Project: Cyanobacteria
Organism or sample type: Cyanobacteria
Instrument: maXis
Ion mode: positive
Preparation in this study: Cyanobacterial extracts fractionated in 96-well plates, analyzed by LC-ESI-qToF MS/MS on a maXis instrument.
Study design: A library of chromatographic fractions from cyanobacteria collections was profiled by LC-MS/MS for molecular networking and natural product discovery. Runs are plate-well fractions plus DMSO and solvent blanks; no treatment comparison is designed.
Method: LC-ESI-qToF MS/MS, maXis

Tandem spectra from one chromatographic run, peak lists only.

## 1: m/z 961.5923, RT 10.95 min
961.583 100, 935.278 4, 800.534 5, 706.346 4, 705.350 7, 659.359 13, 494.570 4, 362.919 5, 227.967 4, 226.952 12

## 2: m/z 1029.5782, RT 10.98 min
963.579 24, 962.586 38, 961.582 100, 693.542 6, 659.377 15, 494.581 9, 240.232 9, 227.087 6, 226.948 13, 200.955 6

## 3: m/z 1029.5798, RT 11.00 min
1029.577 7, 1027.630 8, 983.570 7, 964.602 12, 963.593 17, 962.586 34, 961.585 100, 659.355 7, 226.948 13, 158.964 7

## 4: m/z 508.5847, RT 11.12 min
508.580 100, 506.560 4, 506.270 2, 505.863 2, 471.096 3, 441.291 2, 439.150 2, 306.887 3, 270.313 3, 256.297 4

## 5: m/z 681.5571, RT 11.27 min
681.552 100, 679.570 14, 678.433 12, 663.442 9, 650.522 11, 649.525 24, 475.836 11, 362.929 10, 226.952 27, 158.960 11

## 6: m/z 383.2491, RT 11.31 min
345.227 19, 344.218 85, 343.224 34, 342.220 100, 317.213 11, 259.160 13, 244.120 12, 242.096 12, 203.085 12, 130.963 11

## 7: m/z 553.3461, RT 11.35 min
551.632 7, 551.354 5, 550.623 12, 515.265 6, 499.288 8, 498.278 34, 497.377 5, 497.280 100, 441.215 10, 256.280 5

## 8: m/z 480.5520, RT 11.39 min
480.551 100, 478.498 4, 478.387 6, 476.797 4, 388.301 4, 363.268 4, 315.956 5, 278.092 5, 271.323 4, 242.285 6

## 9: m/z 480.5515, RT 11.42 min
480.545 100, 477.397 6, 441.289 13, 439.133 6, 352.836 6, 312.090 7, 296.935 9, 270.314 6, 257.115 6, 172.111 7

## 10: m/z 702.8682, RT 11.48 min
699.505 13, 636.433 15, 566.891 29, 498.898 25, 430.914 100, 362.925 40, 294.940 15, 226.950 91, 158.963 26, 90.991 11

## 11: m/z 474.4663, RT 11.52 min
474.465 100, 472.486 16, 472.105 13, 471.325 8, 471.105 15, 326.773 6, 288.032 6, 273.142 6, 270.977 9, 226.953 10

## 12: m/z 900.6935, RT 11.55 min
900.691 100, 898.740 8, 897.569 13, 702.870 9, 662.280 8, 547.382 8, 452.479 9, 236.202 6, 226.953 12, 164.921 10

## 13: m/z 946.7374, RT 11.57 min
946.728 100, 942.335 3, 687.935 3, 496.754 3, 496.567 9, 495.569 19, 494.566 33, 371.297 3, 226.949 10, 187.038 3

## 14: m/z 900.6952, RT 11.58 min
900.692 100, 829.234 6, 723.264 5, 708.671 4, 550.319 5, 547.356 4, 540.345 4, 494.571 12, 402.365 5, 226.951 11

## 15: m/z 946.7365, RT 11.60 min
946.733 100, 944.722 2, 877.646 3, 623.513 2, 596.430 2, 578.366 3, 554.403 2, 495.569 9, 494.565 15, 226.953 4

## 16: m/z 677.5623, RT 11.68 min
677.562 100, 675.493 22, 675.363 11, 674.484 11, 434.399 9, 362.924 9, 273.143 11, 200.955 9, 142.938 12, 115.087 15

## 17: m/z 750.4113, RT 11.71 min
750.414 9, 747.852 21, 746.858 17, 713.379 9, 712.375 21, 711.381 52, 710.386 36, 709.382 100, 572.132 9, 494.565 16

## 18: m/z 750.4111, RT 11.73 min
748.853 12, 747.849 16, 747.540 7, 746.853 18, 712.371 12, 711.378 38, 710.387 46, 709.381 100, 708.370 6, 494.559 10

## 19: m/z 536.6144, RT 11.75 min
536.608 100, 534.793 8, 534.089 6, 487.240 7, 447.226 7, 353.363 11, 309.192 6, 284.322 7, 204.184 8, 142.943 7

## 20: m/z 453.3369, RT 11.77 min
453.336 100, 450.994 1, 421.823 1, 413.015 1, 242.279 1, 226.956 1, 189.047 1, 188.041 2, 187.037 32, 168.028 2

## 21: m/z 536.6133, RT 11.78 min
536.611 100, 534.573 12, 533.337 12, 371.151 17, 350.810 9, 300.044 8, 284.818 8, 270.310 14, 240.273 10, 226.947 12

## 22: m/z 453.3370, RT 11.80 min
453.334 100, 451.248 3, 414.343 2, 359.169 2, 261.022 3, 256.268 2, 189.045 2, 188.042 7, 187.037 30, 152.824 2

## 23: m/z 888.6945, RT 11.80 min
888.689 100, 886.563 6, 886.477 16, 885.674 9, 885.471 10, 825.677 7, 583.245 10, 558.437 6, 494.547 8, 226.949 7

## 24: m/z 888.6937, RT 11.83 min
888.690 100, 886.627 9, 886.475 8, 885.476 14, 768.905 7, 712.400 10, 341.210 8, 303.900 8, 226.950 15, 146.116 8

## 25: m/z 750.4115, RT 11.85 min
713.385 4, 712.382 19, 711.381 50, 710.385 40, 709.382 100, 695.356 4, 693.349 5

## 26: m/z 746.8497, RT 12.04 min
746.842 4, 711.383 16, 710.384 39, 709.381 100, 694.354 4, 693.350 5, 653.320 2

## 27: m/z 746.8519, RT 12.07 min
746.842 5, 711.379 17, 710.383 29, 709.380 100, 693.348 6, 494.575 2

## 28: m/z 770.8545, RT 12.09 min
702.861 21, 634.876 25, 566.887 42, 498.902 48, 431.916 21, 430.912 42, 417.008 19, 362.927 40, 226.952 100, 158.964 37

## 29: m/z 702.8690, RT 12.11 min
637.406 11, 634.881 12, 566.893 19, 498.895 20, 494.564 22, 431.924 12, 430.914 100, 362.926 34, 226.950 75, 158.963 52

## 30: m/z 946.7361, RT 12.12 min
946.731 100, 944.722 12, 914.861 11, 811.457 30, 674.481 10, 541.841 11, 439.149 10, 381.830 12, 226.953 49, 142.940 10
